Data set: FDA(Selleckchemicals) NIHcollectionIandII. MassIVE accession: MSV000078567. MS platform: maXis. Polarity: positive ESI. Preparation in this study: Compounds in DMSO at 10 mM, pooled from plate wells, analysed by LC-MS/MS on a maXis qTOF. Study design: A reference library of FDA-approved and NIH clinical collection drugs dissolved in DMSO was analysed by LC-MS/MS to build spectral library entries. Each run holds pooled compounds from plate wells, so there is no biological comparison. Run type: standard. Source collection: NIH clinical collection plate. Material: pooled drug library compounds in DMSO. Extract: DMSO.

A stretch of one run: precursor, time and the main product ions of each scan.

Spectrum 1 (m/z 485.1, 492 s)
Product m/z  INTENSITY %
=========================
180.1        1
208.6        2
263.0        1
274.2        2
278.8        1
307.9        1
343.4        1
380.9        1
388.4        1
418.3        1
421.7        1
437.2        1
438.5        1
438.8        1
448.1        1
471.3        1
476.2        1
481.3        1
481.5        1
482.3        1
482.4        1
482.5        1
482.8        1
482.8        1
483.2        1
485.1        100
485.3        1

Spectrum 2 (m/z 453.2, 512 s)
Product m/z  INTENSITY %
=========================
108.5        5
133.1        6
144.8        6
169.9        5
171.4        7
177.1        8
178.1        12
179.1        91
180.1        18
181.1        5
207.1        38
208.1        24
221.1        6
226.2        5
229.1        7
230.1        6
247.1        5
290.9        5
317.2        5
347.5        5
347.8        5
380.2        6
396.2        5
413.2        5
415.2        7
417.3        5
430.9        5
453.1        100

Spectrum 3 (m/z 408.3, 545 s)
Product m/z  INTENSITY %
=========================
122.1        7
135.0        4
150.1        6
151.1        5
164.1        8
165.1        6
178.1        7
192.1        11
206.2        9
207.1        4
220.2        9
221.2        48
222.2        7
236.2        27
237.2        7
241.2        6
250.2        100
251.2        14
266.2        21
267.2        5
362.3        8
363.3        7
373.5        4
405.2        5
406.3        8
406.3        5
408.2        16
408.3        5

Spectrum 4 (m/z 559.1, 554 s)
Product m/z  INTENSITY %
=========================
226.9        3
285.0        3
301.2        3
302.2        4
304.5        2
327.5        2
337.5        4
352.9        3
362.9        4
373.1        5
467.5        3
506.2        3
526.3        3
554.4        3
555.6        4
555.8        3
557.1        3
557.2        2
557.4        3
559.1        100
559.3        2
559.4        5
559.5        2

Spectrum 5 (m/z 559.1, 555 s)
Product m/z  INTENSITY %
=========================
177.6        1
220.9        1
223.1        1
294.9        1
352.9        1
354.9        2
356.1        2
357.1        2
375.1        1
411.0        1
424.3        1
431.3        1
462.3        1
498.9        1
517.0        1
526.3        2
529.3        2
533.3        2
538.8        1
556.3        1
559.1        100
559.3        1
559.4        2

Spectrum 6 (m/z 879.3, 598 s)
Product m/z  INTENSITY %
=========================
116.1        5
117.1        5
135.0        4
172.1        19
173.1        6
184.3        4
227.0        12
229.0        4
271.0        4
286.0        5
293.0        5
362.9        6
451.8        4
459.2        5
471.0        4
471.1        98
472.1        18
473.1        100
474.1        11
475.1        9
498.9        4
567.4        4
567.9        6
582.9        5
583.9        5
647.9        6
740.9        5
811.2        5

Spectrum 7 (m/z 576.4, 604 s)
Product m/z  INTENSITY %
=========================
56.4         6
159.0        10
161.2        5
166.1        6
188.1        11
227.0        6
228.0        5
360.8        6
371.2        5
414.9        4
420.1        6
421.2        6
439.2        6
439.8        7
442.9        6
464.3        4
498.9        5
511.3        6
527.3        6
565.4        7
565.9        6
573.4        7
573.4        4
573.5        6
573.9        5
574.4        14
576.3        6
576.4        100

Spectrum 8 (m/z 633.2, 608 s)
Product m/z  INTENSITY %
=========================
159.0        12
227.0        30
294.9        7
356.1        4
360.9        4
362.9        23
363.9        7
364.9        5
373.1        4
420.9        4
430.9        23
458.9        3
473.1        4
498.9        9
566.9        4
598.9        4
599.4        3
618.9        5
623.9        4
629.4        5
629.5        5
630.1        3
631.3        4
631.4        5
633.1        4
633.1        100
633.3        4
633.4        7

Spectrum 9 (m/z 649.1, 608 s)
Product m/z  INTENSITY %
=========================
159.0        9
227.0        8
243.9        8
294.9        7
311.3        7
320.9        7
321.9        6
362.9        8
375.0        6
430.9        5
446.9        9
468.1        7
508.9        8
515.9        6
645.5        5
647.4        11
647.4        10
649.0        7
649.1        100
649.4        7

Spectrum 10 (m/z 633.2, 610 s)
Product m/z  INTENSITY %
=========================
91.0         2
159.0        7
186.6        2
227.0        16
227.0        2
294.9        2
294.9        2
321.1        2
329.2        2
346.9        2
355.1        2
362.9        12
363.9        2
427.1        2
430.9        10
431.0        2
479.1        2
498.9        4
529.3        2
598.9        2
599.3        2
625.4        2
629.5        2
631.4        4
633.0        2
633.0        2
633.2        100
633.4        5

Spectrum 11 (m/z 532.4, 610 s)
Product m/z  INTENSITY %
=========================
159.0        6
226.9        6
254.1        6
265.9        8
292.0        6
298.9        6
311.9        6
325.3        5
329.2        4
362.9        5
432.9        7
465.2        5
498.9        7
529.9        6
530.3        5
532.2        4
532.4        100
532.5        7
532.6        6

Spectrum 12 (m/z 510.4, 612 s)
Product m/z  INTENSITY %
=========================
159.0        6
173.2        8
179.0        9
227.0        13
242.9        5
271.0        6
306.9        4
307.9        6
308.9        5
332.1        6
344.9        8
362.9        6
374.2        6
397.2        7
397.3        7
439.2        7
442.9        6
443.9        6
471.1        4
499.4        5
507.8        8
508.2        5
508.6        5
510.0        6
510.1        5
510.3        100
510.4        7
510.5        6

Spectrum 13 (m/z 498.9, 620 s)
Product m/z  INTENSITY %
=========================
159.0        25
161.0        8
162.9        8
164.9        7
173.5        7
184.9        11
198.5        8
215.1        7
227.0        100
228.0        8
229.0        7
230.9        7
250.0        7
263.1        7
294.9        7
361.3        8
362.9        44
363.1        7
363.9        8
366.9        7
366.9        8
430.9        8
466.3        11
467.3        8
474.4        10
495.4        7
496.3        11
497.1        7

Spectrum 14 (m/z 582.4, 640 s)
Product m/z  INTENSITY %
=========================
108.0        8
140.5        7
159.0        9
160.0        9
174.9        9
227.0        22
295.9        8
310.9        8
311.9        8
362.9        10
379.9        9
393.3        9
443.8        8
446.8        12
446.9        11
448.8        7
461.9        7
465.3        8
470.3        7
470.9        7
513.4        8
535.4        10
556.8        9
561.7        10
571.9        9
580.4        8
582.4        100
582.7        9

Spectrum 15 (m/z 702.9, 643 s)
Product m/z  INTENSITY %
=========================
67.4         5
102.5        5
141.1        5
159.0        16
162.9        6
227.0        100
229.7        5
243.9        5
294.9        15
350.8        6
362.9        51
363.9        11
383.2        6
407.9        6
430.9        83
431.1        5
431.9        8
464.3        5
498.9        33
501.9        6
517.2        6
560.9        5
562.9        5
566.9        19
634.9        8
678.5        6
700.0        6
702.9        8

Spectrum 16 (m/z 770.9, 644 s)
Product m/z  INTENSITY %
=========================
122.9        5
159.0        7
227.0        100
231.0        5
258.9        6
294.9        8
338.9        6
362.9        14
379.9        5
408.3        7
430.9        30
434.9        5
456.9        6
479.2        5
498.9        23
499.9        4
503.9        4
566.9        17
567.9        5
568.9        5
634.9        12
635.9        6
700.2        5
702.9        5
704.9        5
745.5        6
766.5        7

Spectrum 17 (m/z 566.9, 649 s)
Product m/z  INTENSITY %
=========================
91.0         6
115.4        5
135.0        6
159.0        31
160.0        5
216.9        8
227.0        100
228.0        10
293.0        5
294.9        27
295.9        6
296.9        5
298.4        6
362.9        75
363.9        10
430.9        49
431.9        8
498.9        8
499.0        6
499.9        6
507.2        5
532.9        5
533.3        5
533.8        8
563.4        6
565.1        6
565.3        5
566.9        11

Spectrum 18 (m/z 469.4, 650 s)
Product m/z  INTENSITY %
=========================
159.0        22
172.1        40
179.8        11
187.1        10
201.0        41
226.9        31
266.0        17
284.8        12
286.0        14
311.9        11
333.2        11
351.0        11
355.1        11
360.3        10
366.5        14
393.9        14
403.3        11
422.2        11
429.9        14
466.3        21
466.5        34
466.8        26
467.3        42
467.5        22
467.8        15
469.2        13
469.3        32
469.4        100

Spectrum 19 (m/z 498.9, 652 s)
Product m/z  INTENSITY %
=========================
84.8         4
91.0         6
128.8        4
146.0        5
157.1        5
159.0        14
163.5        6
183.1        6
212.0        6
227.0        100
228.0        5
228.9        5
277.9        4
294.9        9
352.0        4
360.9        5
362.9        15
417.3        5
434.0        5
454.9        5
455.1        5
496.3        11
496.8        9
497.3        4
497.4        4
498.9        4

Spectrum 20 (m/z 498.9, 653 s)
Product m/z  INTENSITY %
=========================
91.0         5
159.0        25
160.0        4
209.0        5
227.0        100
228.0        3
252.9        4
263.1        6
294.9        9
295.9        5
362.9        17
387.0        5
430.9        5
431.9        4
457.1        5
496.8        5
497.3        4
497.3        5
497.3        4

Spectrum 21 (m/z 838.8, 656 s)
Product m/z  INTENSITY %
=========================
47.0         7
47.3         7
106.6        6
132.6        8
159.0        18
160.0        5
175.1        6
216.9        9
227.0        100
228.0        8
267.0        5
294.9        8
362.9        31
420.9        10
430.9        47
498.9        11
566.9        45
567.9        6
634.9        21
635.0        5
652.4        6
702.9        40
703.9        7
704.8        5
770.9        9
818.7        5
838.6        7
838.8        10

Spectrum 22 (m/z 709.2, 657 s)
Product m/z  INTENSITY %
=========================
91.0         7
159.0        11
173.1        7
226.9        6
227.0        17
242.9        6
294.9        7
362.9        10
371.2        5
430.9        8
442.9        6
449.9        6
465.2        6
475.4        7
498.9        6
498.9        7
566.9        5
575.1        8
702.9        13
705.5        6
705.8        6
706.3        6
707.2        100
709.2        74
709.3        14
709.5        5

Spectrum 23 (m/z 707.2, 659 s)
Product m/z  INTENSITY %
=========================
150.1        2
159.0        6
174.9        2
223.1        2
227.0        5
229.0        3
242.3        2
263.1        2
286.0        2
301.7        2
359.0        2
362.9        2
368.9        2
374.1        2
420.9        2
430.9        6
431.9        4
432.9        2
433.2        2
447.9        2
498.9        3
499.9        2
635.9        2
682.1        2
702.9        2
705.5        3
707.2        100
707.4        2

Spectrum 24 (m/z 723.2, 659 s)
Product m/z  INTENSITY %
=========================
159.0        6
218.9        4
227.0        20
338.9        5
353.1        6
358.2        5
362.9        8
363.9        6
387.0        5
407.7        6
420.8        5
430.9        6
452.9        7
498.9        4
515.9        7
541.3        5
600.9        5
675.5        7
719.5        4
721.0        6
721.5        13
723.1        100
723.4        7

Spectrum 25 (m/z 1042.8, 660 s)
Product m/z  INTENSITY %
=========================
159.0        14
227.0        100
243.9        9
259.0        11
294.9        15
300.9        10
362.9        50
430.9        40
434.9        9
488.2        10
500.2        10
505.9        11
552.7        10
582.9        10
634.9        13
735.2        12
770.8        34
838.8        18
906.8        16
907.8        11
908.4        12
931.7        9
941.3        10
968.8        10
974.8        9
975.3        9
1005.6       10
1008.9       11

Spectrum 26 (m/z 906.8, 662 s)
Product m/z  INTENSITY %
=========================
159.0        6
201.0        8
217.0        6
227.0        100
294.9        12
356.0        6
362.9        17
363.9        10
430.9        17
441.3        7
446.9        6
489.4        7
498.9        20
507.1        7
565.9        7
566.9        14
567.9        7
572.9        6
573.1        7
634.9        16
689.6        6
702.9        14
703.9        7
708.7        7
738.5        6
770.9        12
838.8        11
906.8        10

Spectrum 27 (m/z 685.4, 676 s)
Product m/z  INTENSITY %
=========================
133.0        4
159.0        4
213.1        5
226.9        16
228.0        4
245.0        4
263.1        4
267.0        4
336.9        5
362.9        7
379.9        4
406.9        4
430.9        11
446.9        5
450.9        4
482.9        5
498.9        6
528.2        4
548.9        5
623.9        4
634.9        4
634.9        4
665.5        5
682.5        4
682.8        4
683.4        4
683.6        3
685.4        100

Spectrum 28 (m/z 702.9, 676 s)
Product m/z  INTENSITY %
=========================
52.4         8
60.5         10
86.5         9
95.2         7
106.6        8
141.0        8
159.0        75
177.0        7
227.0        100
227.6        11
228.9        7
292.9        8
299.0        10
362.9        64
422.9        8
430.9        63
431.9        16
434.9        10
439.2        8
479.2        9
498.9        36
514.9        8
559.2        8
566.9        23
573.1        8
624.8        8
634.9        25
700.6        8

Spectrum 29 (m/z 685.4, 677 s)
Product m/z  INTENSITY %
=========================
147.1        5
185.9        5
186.1        6
195.1        4
227.0        16
263.1        5
294.9        5
335.2        5
362.9        8
374.2        4
411.0        4
430.9        14
447.9        5
460.9        9
463.9        5
528.8        5
582.9        5
615.9        9
617.5        5
622.9        4
646.4        5
667.5        7
670.2        4
682.7        4
683.0        5
685.2        4
685.3        4
685.4        100

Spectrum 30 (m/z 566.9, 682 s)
Product m/z  INTENSITY %
=========================
46.1         3
91.0         4
95.4         3
102.3        3
124.9        4
159.0        15
200.0        3
202.2        4
227.0        100
227.2        4
228.0        3
243.9        4
256.1        4
293.4        4
294.9        17
295.9        3
297.0        4
301.1        4
311.3        3
316.9        4
324.7        3
362.9        64
363.9        5
430.9        47
431.9        10
498.9        3
566.6        3
566.9        3
